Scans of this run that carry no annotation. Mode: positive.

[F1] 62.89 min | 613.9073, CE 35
**tall (above 30% of base peak)** 297.3529, 301.1346, 319.1815, 325.1944, 351.2902, 357.7432, 367.4011, 390.9194, 399.4741, 483.3561, 526.1551, 595.6415
**medium (5-30%)** 253.2940, 349.3125, 405.1812, 407.2036, 441.1395, 497.4124, 525.1541, 536.3380, 555.8731, 577.7094

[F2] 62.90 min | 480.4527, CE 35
**tall (above 30% of base peak)** 215.2382, 307.3117, 352.0377, 405.3179, 411.2821, 422.2100, 423.2699, 434.2080, 438.5245, 444.6628, 462.2951, 463.2693
**medium (5-30%)** 251.9150, 267.0797, 350.3508, 377.4340, 404.2588, 426.7270, 428.7930, 437.1355, 445.4178, 451.0587

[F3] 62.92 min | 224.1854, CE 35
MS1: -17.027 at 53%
**tall (above 30% of base peak)** 182.8155, 206.9884
**medium (5-30%)** 200.8277, 208.0475
**short (below 5%)** 98.0500, 178.1432, 180.0772, 210.0136

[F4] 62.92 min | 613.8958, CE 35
**tall (above 30% of base peak)** 180.1384, 206.8621, 237.1729, 267.0115, 323.0706, 360.9972, 413.2922, 423.4491, 425.4368, 441.3818, 445.2017, 454.1608, 469.2653, 507.2359, 525.3534, 550.8972, 577.1812
**medium (5-30%)** 235.2500, 297.1329, 409.1584, 439.3106, 463.2226

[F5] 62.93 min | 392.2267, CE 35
**tall (above 30% of base peak)** 149.0051, 149.9153, 374.2867
**medium (5-30%)** 113.0012, 167.0533, 168.0241, 261.7966, 279.1601, 279.9551, 342.8492, 356.9322, 375.2923
**short (below 5%)** 131.0229, 132.9811, 168.9911, 229.0454, 259.8086, 260.9221, 319.9529, 329.1947, 350.3189, 360.9645

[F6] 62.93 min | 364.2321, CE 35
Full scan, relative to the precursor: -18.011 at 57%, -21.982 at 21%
**tall (above 30% of base peak)** 320.2119, 346.2913
**medium (5-30%)** 104.9821, 110.9710, 159.1025, 163.0331, 268.8167, 276.7320, 285.8301, 293.2494, 305.0903, 307.1296, 320.8694, 328.2968, 332.1383, 333.3773, 334.1359, 347.2205
**short (below 5%)** 172.8256, 231.8675, 248.0074, 275.1743

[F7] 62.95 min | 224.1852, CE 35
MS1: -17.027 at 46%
**tall (above 30% of base peak)** 182.8588, 207.0588
**medium (5-30%)** 208.0645
**short (below 5%)** 98.0591, 154.0235, 178.0287, 193.0507, 200.8904, 206.0589, 209.9686

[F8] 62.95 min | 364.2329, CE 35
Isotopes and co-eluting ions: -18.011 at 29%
**tall (above 30% of base peak)** 346.2339, 347.1426
**medium (5-30%)** 137.1750, 183.1548, 185.0178, 200.9759, 205.9470, 251.8261, 259.1653, 264.9658, 268.7977, 269.9285, 278.0223, 305.2679, 323.0909, 343.3214
**short (below 5%)** 140.0186, 155.0786, 187.8624, 253.8238, 320.6525, 329.1546

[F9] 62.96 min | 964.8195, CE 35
**tall (above 30% of base peak)** 834.9679

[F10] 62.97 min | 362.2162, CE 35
**tall (above 30% of base peak)** 326.7127, 343.9873, 344.7771
**medium (5-30%)** 113.0207, 115.8590, 122.8368, 157.0105, 169.0878, 178.8781, 180.8154, 234.2868, 255.1701, 265.8511, 268.0661, 274.0642, 289.8021, 301.9203, 303.2988, 305.1611, 313.3176, 316.6821, 324.1795

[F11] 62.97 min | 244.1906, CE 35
**tall (above 30% of base peak)** 226.1304
**medium (5-30%)** 227.2250

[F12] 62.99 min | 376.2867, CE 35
**tall (above 30% of base peak)** 334.9738, 340.9698, 358.2904, 359.0567
**medium (5-30%)** 118.9697, 157.9980, 165.0484, 169.0513, 173.1918, 181.0528, 199.2200, 222.1129, 271.3325, 285.2765, 289.0311, 293.0263, 310.2033, 318.3308, 327.1129, 331.0900, 333.0640, 347.2707

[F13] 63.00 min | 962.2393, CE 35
**tall (above 30% of base peak)** 316.2769, 572.2355, 925.9641
**medium (5-30%)** 924.2630, 942.0166

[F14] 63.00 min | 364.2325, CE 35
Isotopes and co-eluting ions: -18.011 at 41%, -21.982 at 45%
**tall (above 30% of base peak)** 328.2197, 346.1681
**medium (5-30%)** 113.0662, 139.0695, 183.2223, 189.1538, 204.0714, 205.0817, 227.9035, 251.0705, 259.2205, 275.8571, 283.9596, 292.0674, 296.9229, 304.3197, 306.2565, 308.0901, 318.0984, 346.7862, 349.3099, 353.1570

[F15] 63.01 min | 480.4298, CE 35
**tall (above 30% of base peak)** 363.9708, 434.4240, 444.3911, 462.1731, 463.2837
**medium (5-30%)** 150.9914, 156.9868, 175.0516, 212.9344, 233.1846, 239.1403, 262.8885, 337.3230, 372.9265, 393.2405, 400.4267, 402.8628, 406.0913, 423.2036, 436.7346, 449.9279, 457.8377

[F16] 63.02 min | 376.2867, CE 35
**tall (above 30% of base peak)** 334.8134, 341.1295, 358.1292, 359.0957
**medium (5-30%)** 166.8653, 169.0541, 201.1856, 211.1628, 213.2672, 290.8664, 298.1191, 299.3072, 312.1896, 318.2217, 323.2341, 325.1882, 327.0200, 330.9579, 333.0761, 345.1087, 352.3031, 373.8287

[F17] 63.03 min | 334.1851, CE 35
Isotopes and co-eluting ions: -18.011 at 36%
**tall (above 30% of base peak)** 148.9617, 299.0751, 316.3701
**medium (5-30%)** 97.0256, 110.8866, 112.9817, 114.9783, 123.0090, 156.8937, 165.1695, 167.1385, 169.1629, 186.8311, 229.1503, 245.1723, 271.0607, 285.0357, 289.0653, 292.0781, 292.8813, 298.2156, 317.2238

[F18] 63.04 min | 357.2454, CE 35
**tall (above 30% of base peak)** 339.3129
**medium (5-30%)** 283.2260
**short (below 5%)** 177.0367, 188.9541, 196.9496, 204.0612, 209.0639, 223.2267, 253.0553, 263.3314, 266.3288, 298.8255, 303.1187, 311.1516, 315.7479, 321.3726, 340.7180

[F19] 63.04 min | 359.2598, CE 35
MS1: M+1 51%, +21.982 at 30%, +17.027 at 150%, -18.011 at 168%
**tall (above 30% of base peak)** 323.3111, 341.2128
**medium (5-30%)** 255.1906, 311.0627, 313.2722
**short (below 5%)** 137.1168, 148.9957, 151.0381, 163.1223, 165.0400, 201.0796, 227.1501, 229.2826, 247.1499, 264.3006, 265.2429, 271.0702, 285.0259, 290.8623, 309.8184, 342.1236, 343.4162

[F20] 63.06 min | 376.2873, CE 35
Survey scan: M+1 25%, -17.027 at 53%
**tall (above 30% of base peak)** 138.9937, 332.8256, 334.7909, 340.2218, 341.0926, 358.2076, 359.2231
**medium (5-30%)** 141.1069, 156.8179, 191.0706, 241.1345, 275.2608, 290.3292, 291.3183, 293.0552, 312.1017, 313.1912, 326.7697, 328.9759, 330.2319, 344.9221, 352.8605

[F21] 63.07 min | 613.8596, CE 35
**tall (above 30% of base peak)** 237.1095, 283.2303, 332.9603, 381.1763, 397.2625, 413.6512, 456.4625, 469.6942, 520.0234, 578.1786, 581.8603, 595.1590, 595.9301
**medium (5-30%)** 180.8272, 252.9799, 267.2772, 332.1871, 351.1189, 383.2401, 409.2671, 452.2305, 596.9596

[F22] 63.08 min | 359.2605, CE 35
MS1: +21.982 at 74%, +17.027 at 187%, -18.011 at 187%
**tall (above 30% of base peak)** 341.2584
**medium (5-30%)** 245.2237, 313.3017, 323.1670, 342.1924
**short (below 5%)** 121.1040, 125.1283, 182.8772, 186.9810, 203.2204, 211.1054, 255.2004, 263.2277, 271.2949, 282.9753, 285.0927, 305.1719, 317.0531, 323.9812, 328.1512, 343.9305, 350.3109

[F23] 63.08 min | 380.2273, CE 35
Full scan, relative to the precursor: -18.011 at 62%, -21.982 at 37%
**tall (above 30% of base peak)** 362.3280, 363.3275
**medium (5-30%)** 159.9092, 212.9717, 249.9388, 251.0858, 266.1670, 294.0977, 300.7188, 320.3012, 337.0374, 338.1369, 339.0057
**short (below 5%)** 152.0670, 183.0586, 188.8975, 201.8001, 209.1753, 257.8228, 276.0974, 361.0816, 364.9821

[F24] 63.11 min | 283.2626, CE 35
**tall (above 30% of base peak)** 247.2172, 265.1291
**medium (5-30%)** 80.9463, 95.0445, 107.0916, 109.0730, 121.1201, 122.9762, 135.1577, 149.1023, 155.1334, 163.1944, 165.0254, 191.1589, 213.0760, 224.9434, 241.1416, 255.0228, 266.9705
**short (below 5%)** 99.0428, 177.0432, 227.1342

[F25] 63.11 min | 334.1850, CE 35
**tall (above 30% of base peak)** 96.8778, 112.8664, 149.0759, 168.8866, 316.1923, 316.9182
**medium (5-30%)** 99.0207, 111.0711, 115.0151, 123.1433, 124.9133, 139.0872, 148.0717, 156.9079, 166.9667, 170.9758, 199.0955, 225.1189, 280.9193, 285.0119, 289.2745, 302.7108

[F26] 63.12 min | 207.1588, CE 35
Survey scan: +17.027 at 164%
**tall (above 30% of base peak)** 133.0300, 145.0794, 151.0942
**medium (5-30%)** 88.9688, 189.1550
**short (below 5%)** 101.0076, 107.0392, 118.9286, 122.9663, 149.0551, 161.0343, 165.0741, 165.9191, 179.0700, 190.9749

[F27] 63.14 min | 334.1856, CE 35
**tall (above 30% of base peak)** 96.9432, 110.9957, 114.9943, 123.0480, 149.0654, 168.9152, 170.9126, 284.9617, 299.2158, 316.0951, 317.0099
**medium (5-30%)** 101.0029, 109.1168, 113.1154, 139.0090, 166.9194, 230.7887, 270.9668, 281.0336, 288.0168, 288.9852, 315.2513

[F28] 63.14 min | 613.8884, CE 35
**tall (above 30% of base peak)** 399.1888, 453.0164, 481.1118, 525.3010, 551.0458, 553.4169
**medium (5-30%)** 195.1096, 277.2953, 336.9487, 356.0803, 357.0366, 360.9305, 366.1618, 366.9374, 497.5369, 499.2324, 557.4272, 572.8273, 577.7129, 593.9661, 595.4802, 597.2303

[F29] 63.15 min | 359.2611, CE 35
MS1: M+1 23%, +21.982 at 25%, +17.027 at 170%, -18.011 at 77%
**tall (above 30% of base peak)** 341.1950
**medium (5-30%)** 323.0423
**short (below 5%)** 136.8205, 158.0227, 170.8188, 183.1751, 193.7833, 203.0849, 228.2200, 251.1617, 265.2666, 269.9391, 271.1663, 273.7585, 284.9658, 288.1593, 295.1809, 296.2530, 299.2594, 301.1932, 312.9746, 318.2094

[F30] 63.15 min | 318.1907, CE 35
**tall (above 30% of base peak)** 300.9340
**medium (5-30%)** 98.9938, 109.0431, 125.0323, 155.0023, 156.8871, 169.0615, 212.7691, 242.7766, 255.0711, 260.0312, 269.0516, 273.0045, 276.8377, 282.9643, 287.0375, 291.2484, 295.0521, 299.9824
**short (below 5%)** 183.1064, 219.0600, 241.0203

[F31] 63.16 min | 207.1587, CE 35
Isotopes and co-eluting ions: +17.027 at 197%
**tall (above 30% of base peak)** 133.0674, 145.0444, 150.9305
**medium (5-30%)** 88.9817, 189.1170
**short (below 5%)** 83.0493, 100.9608, 106.9863, 118.9846, 122.9827, 130.9314, 136.9608, 146.9557, 149.0822, 165.8594, 179.0656, 186.0813, 191.0576, 192.0035

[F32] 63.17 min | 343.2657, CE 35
**tall (above 30% of base peak)** 325.2038
**medium (5-30%)** 307.2575
**short (below 5%)** 247.1314, 302.0061

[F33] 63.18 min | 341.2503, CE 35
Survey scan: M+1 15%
**tall (above 30% of base peak)** 323.2916
**short (below 5%)** 108.9295, 120.9841, 123.0077, 135.0009, 137.1222, 143.1871, 146.9466, 149.1436, 173.1406, 181.0676, 189.2094, 204.9743, 209.0212, 231.1766, 245.1519, 247.2503, 253.0618, 280.8724, 283.0315, 295.1558, 313.0571

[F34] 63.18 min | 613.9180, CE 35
**tall (above 30% of base peak)** 247.9915, 253.2387, 427.4423, 457.8704, 525.3607, 595.7114, 596.4710
**medium (5-30%)** 306.3584, 326.9670, 357.2378, 407.4667, 435.4127, 437.3515, 463.3162, 481.2373, 502.5129, 524.2814, 555.0454, 567.7290, 569.9373, 587.9186, 597.7244

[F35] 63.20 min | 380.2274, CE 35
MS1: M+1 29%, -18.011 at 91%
**tall (above 30% of base peak)** 362.3169
**medium (5-30%)** 260.1487, 326.3137, 336.3195, 339.2310, 345.2269, 352.3828, 363.2516, 370.8288
**short (below 5%)** 163.9666, 169.0504, 169.8439, 208.2625, 251.2816, 256.2741, 286.2558, 297.0721, 304.1896, 321.1899, 322.3661, 328.8210, 333.9320

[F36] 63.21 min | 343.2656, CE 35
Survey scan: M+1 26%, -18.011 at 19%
**tall (above 30% of base peak)** 325.2442
**short (below 5%)** 203.1715, 255.1389, 285.0865, 297.0685, 307.1673, 326.1505

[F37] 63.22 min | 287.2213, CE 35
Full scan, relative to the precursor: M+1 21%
**tall (above 30% of base peak)** 255.2148, 269.1704
**medium (5-30%)** 174.8981, 176.1004, 177.2251, 187.1024, 189.1249, 212.9865, 222.7506, 224.9627, 229.1630, 231.1598, 245.8484, 251.1600, 270.3259, 278.1542
**short (below 5%)** 133.0672, 157.1458, 171.0422, 225.7924, 245.0376, 267.1586

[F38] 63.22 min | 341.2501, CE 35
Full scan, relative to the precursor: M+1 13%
**tall (above 30% of base peak)** 323.1791
**medium (5-30%)** 305.1308
**short (below 5%)** 109.0109, 120.9841, 123.0264, 135.0606, 147.1235, 149.0268, 150.9229, 168.9863, 182.9808, 209.1189, 211.1084, 217.1761, 245.1435, 247.2407, 253.1790, 269.2095, 283.0976, 287.2921, 299.3037, 312.8334

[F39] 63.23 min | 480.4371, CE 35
**tall (above 30% of base peak)** 295.9637, 385.1054, 407.1668, 414.9535, 423.2003, 439.1331, 444.8979, 462.4593
**medium (5-30%)** 211.1063, 291.1140, 313.2782, 356.0707, 413.8637, 418.0270, 420.3215, 421.2907, 422.1444, 427.4027, 436.5239, 449.3700, 463.2235, 463.9875

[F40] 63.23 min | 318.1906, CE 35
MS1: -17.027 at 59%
**tall (above 30% of base peak)** 283.0711, 300.2795, 300.9798
**medium (5-30%)** 169.0139, 243.0225, 277.2134, 286.9245
**short (below 5%)** 110.9704, 112.9436, 137.1488, 156.9942, 182.9958, 184.9652, 200.9545, 211.1138, 220.1114, 223.0117, 241.1302, 255.1279, 267.2538, 272.9760, 280.8966

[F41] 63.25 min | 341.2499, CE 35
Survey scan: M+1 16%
**tall (above 30% of base peak)** 325.2232
**short (below 5%)** 122.9270, 307.2173

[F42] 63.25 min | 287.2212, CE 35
**tall (above 30% of base peak)** 255.0035, 269.1183
**medium (5-30%)** 125.0668, 163.0701, 175.0887, 176.9238, 185.1004, 188.9321, 193.8238, 199.2199, 213.0984, 222.8087, 224.9909, 227.0017, 229.0797, 241.2524, 247.2449, 251.1809
**short (below 5%)** 162.0917, 192.8475, 217.0491, 278.8393

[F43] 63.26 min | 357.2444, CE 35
**tall (above 30% of base peak)** 339.2447
**medium (5-30%)** 209.1608
**short (below 5%)** 122.9482, 153.1991, 163.2097, 175.1343, 207.1023, 225.0801, 252.9615, 255.1474, 295.1956, 297.2271, 301.0881, 309.2863, 311.1749, 315.9296, 321.2137, 347.3901

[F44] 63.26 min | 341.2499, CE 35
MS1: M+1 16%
**tall (above 30% of base peak)** 323.2277
**medium (5-30%)** 247.2572
**short (below 5%)** 111.0159, 121.0672, 123.0058, 135.0484, 146.9055, 149.1871, 156.9443, 163.0442, 169.0877, 173.0627, 175.1033, 181.1325, 183.0381, 203.0766, 208.9982, 223.0023, 295.1867, 299.3141, 305.2899, 324.3805

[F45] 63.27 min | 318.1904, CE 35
**tall (above 30% of base peak)** 300.3160, 300.9912
**medium (5-30%)** 112.9134, 156.9114, 169.0093, 213.0604, 241.0222, 254.8777, 269.1234, 272.0039, 273.1716, 282.2717, 283.0535, 287.0966, 297.2499
**short (below 5%)** 123.1039, 153.1318, 178.9070, 194.2456, 233.2042, 237.0508, 262.2820

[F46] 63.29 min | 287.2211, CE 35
**tall (above 30% of base peak)** 269.2882
**medium (5-30%)** 94.9359, 111.0838, 123.0797, 156.9140, 160.9389, 172.0243, 175.0070, 189.0778, 223.0960, 225.0039, 229.0258, 255.2014, 270.2350
**short (below 5%)** 109.0660, 124.8801, 135.1281, 144.9157, 177.1019, 199.0155, 226.8810, 273.0985

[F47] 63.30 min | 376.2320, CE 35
**tall (above 30% of base peak)** 326.8662, 334.8345, 340.9807, 358.2290, 359.1148
**medium (5-30%)** 121.0276, 122.8791, 156.9463, 169.0382, 177.2086, 179.1153, 187.1304, 240.9118, 277.2762, 298.9380, 304.1644, 313.1483, 315.0743, 319.0753, 330.2841, 331.2198, 345.0606

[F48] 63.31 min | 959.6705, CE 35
**tall (above 30% of base peak)** 913.0052, 923.7130, 942.0664
**medium (5-30%)** 953.1745

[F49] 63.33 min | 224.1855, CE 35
**tall (above 30% of base peak)** 182.8006, 207.0747
**medium (5-30%)** 208.0976
**short (below 5%)** 177.8228, 180.0438, 193.0499, 200.9142, 203.8226, 210.0819

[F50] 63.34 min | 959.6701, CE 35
**tall (above 30% of base peak)** 413.1682, 713.5168, 806.7460, 941.3032, 958.0361

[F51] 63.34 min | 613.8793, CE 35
**tall (above 30% of base peak)** 251.0998, 254.1078, 281.2097, 286.9978, 385.3125, 393.2700, 425.4752, 439.9536, 509.3290, 513.1209, 555.6027, 556.6541, 583.4686
**medium (5-30%)** 235.0876, 238.9479, 255.0635, 282.0107, 334.2636, 381.0519, 513.7245, 539.3942, 596.0004

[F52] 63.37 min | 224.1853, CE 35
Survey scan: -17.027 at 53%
**tall (above 30% of base peak)** 182.9356, 207.0540
**medium (5-30%)** 206.2342, 208.0101
**short (below 5%)** 165.0291, 178.1328, 196.0979, 209.9668

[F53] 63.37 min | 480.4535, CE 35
**tall (above 30% of base peak)** 444.7361, 462.1312, 463.2946
**medium (5-30%)** 264.0907, 281.1331, 283.2888, 286.8621, 364.0673, 380.3559, 382.4620, 398.3206, 401.1591, 406.0626, 422.2909, 430.7964, 434.2491, 435.0128, 436.4795, 438.9006, 445.3407, 465.2110, 470.9972

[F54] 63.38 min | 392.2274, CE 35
**tall (above 30% of base peak)** 149.0285, 149.9583
**medium (5-30%)** 167.0440, 167.9559, 169.1866, 261.2780, 279.0433, 279.9061, 356.3669, 374.1554, 375.0921
**short (below 5%)** 139.0175, 144.8291, 172.9768, 184.8139, 234.1328, 271.1204, 287.3123, 308.8189, 315.3544, 329.0363, 361.2111

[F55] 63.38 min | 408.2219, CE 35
**tall (above 30% of base peak)** 390.3570
**medium (5-30%)** 123.0048, 168.9874, 183.1608, 195.1806, 199.1292, 223.1692, 257.1594, 355.2068, 372.8650, 385.2861, 391.3815
**short (below 5%)** 125.1292, 137.0427, 140.0213, 165.0306, 209.1448, 285.2398, 349.2605, 350.2139, 351.8371, 364.3437

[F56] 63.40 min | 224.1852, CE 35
**tall (above 30% of base peak)** 182.9190, 207.0142
**medium (5-30%)** 200.9305, 208.0809
**short (below 5%)** 97.9771, 127.0422, 165.0574, 177.9858, 203.8154, 209.9547

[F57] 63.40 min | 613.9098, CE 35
**tall (above 30% of base peak)** 395.0538, 409.1804, 519.8119, 525.5888, 553.4312, 585.9358, 595.1923
**medium (5-30%)** 249.2697, 267.8131, 327.2183, 335.0975, 351.1295, 381.3572, 412.9938, 441.2814, 468.1397, 498.0165, 511.3358, 539.3811, 555.4376, 593.6706, 595.9982

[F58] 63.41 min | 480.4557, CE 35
**tall (above 30% of base peak)** 439.2066, 444.7819, 462.3030
**medium (5-30%)** 253.2557, 291.1994, 300.8149, 305.1973, 356.6789, 361.2470, 383.1551, 402.3264, 406.2975, 420.3684, 423.4137, 434.9611, 437.2680, 449.2484, 450.4254, 458.8614, 461.4212, 463.3687, 465.8443

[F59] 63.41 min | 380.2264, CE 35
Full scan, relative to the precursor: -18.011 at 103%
**tall (above 30% of base peak)** 362.2348
**medium (5-30%)** 123.0982, 124.9108, 180.1244, 194.0955, 249.2179, 275.2699, 279.9529, 292.1815, 292.8943, 299.1763, 325.9514, 328.1927, 330.9822, 338.2162, 352.6876, 363.2872, 365.2595
**short (below 5%)** 171.0465, 178.9920, 219.0941, 335.2262

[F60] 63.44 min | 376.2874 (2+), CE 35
**tall (above 30% of base peak)** 340.9464, 358.3382, 359.1711
**medium (5-30%)** 137.0656, 139.1210, 143.9776, 157.0390, 163.9422, 169.1872, 178.8632, 195.0942, 222.9563, 228.4380, 241.3292, 298.7483, 325.2191, 326.6815, 327.3803, 330.8639, 334.6726, 348.7468, 360.7085

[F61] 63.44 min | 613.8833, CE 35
**tall (above 30% of base peak)** 311.1389, 395.4683, 409.2584, 439.4921, 459.9288, 481.2034, 527.4628, 538.9391, 553.4583, 595.3727, 596.3203
**medium (5-30%)** 180.1976, 180.9992, 208.8112, 212.1253, 241.0900, 266.0450, 293.1343, 383.2113, 425.8738, 497.2404, 605.2011

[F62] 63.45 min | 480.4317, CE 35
**tall (above 30% of base peak)** 392.1055, 462.3654, 463.1603
**medium (5-30%)** 146.9713, 151.9025, 170.9757, 221.2269, 323.3066, 350.2248, 370.1277, 380.2066, 407.1279, 420.4790, 422.3762, 428.7904, 433.9859, 435.2446, 444.8748, 448.3121, 449.0827, 451.9292, 452.8567

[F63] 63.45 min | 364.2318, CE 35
**tall (above 30% of base peak)** 259.1817, 346.2180
**medium (5-30%)** 308.3259
**short (below 5%)** 122.9667, 165.1286, 167.0905, 197.1295, 203.2139, 222.0764, 238.9753, 276.0191, 286.1763, 289.2898, 303.1086, 305.1878, 310.0457, 315.0141, 318.0547, 320.2289, 329.0625, 347.0156

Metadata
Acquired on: LTQ-FT (Thermo Fisher Scientific)
Run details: blank injection
Title: LC-MS analysis of parsley
